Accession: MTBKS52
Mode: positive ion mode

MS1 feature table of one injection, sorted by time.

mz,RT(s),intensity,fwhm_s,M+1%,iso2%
570.592,1034,3.1e1,19,-,-
744.702,1034,2.5e1,6,-,-
513.512,1034,1.9e1,4,-,-
406.326,1035,3.7e1,16,-,-
675.636,1035,3.5e1,6,-,-
539.535,1035,2.8e1,4,-,-
555.563,1035,2.7e1,7,-,-
452.378,1035,1.6e1,6,-,-
336.304,1035,1.4e1,4,-,-
563.520,1036,5.4e1,11,-,-
522.491,1036,5.0e1,15,-,-
146.983,1036,3.9e1,8,-,-
613.533,1036,3.2e1,4,-,-
521.469,1036,2.7e1,4,-,-
327.238,1036,1.3e1,3,-,-
443.334,1036,4.5e1,14,-,-
487.355,1036,3.4e1,10,-,-
577.393,1036,2.1e1,4,-,-
690.658,1037,5.5e1,5,67,-
625.637,1037,4.7e1,9,-,-
419.317,1037,4.3e1,7,-,-
537.500,1037,3.5e1,4,-,-
102.090,1037,2.7e1,6,-,-
265.969,1037,2.7e1,8,-,-
355.282,1037,2.4e1,6,-,-
473.348,1037,2.3e1,6,-,-
408.358,1037,2.1e1,5,-,-
136.020,1037,1.4e1,4,-,-
540.538,1037,4.9e1,3,-,-
643.592,1037,4.2e1,4,-,-
677.651,1037,3.2e1,6,-,-
697.517,1037,2.0e1,5,-,-
844.623,1038,4.8e1,5,-,-
712.658,1038,3.3e1,8,-,-
714.660,1038,3.2e1,4,-,-
845.647,1038,3.1e1,8,-,-
1347.858,1038,2.5e1,3,100,-
746.553,1038,1.7e1,8,-,-
769.722,1038,1.1e1,5,-,-
614.541,1038,4.9e1,3,-,-
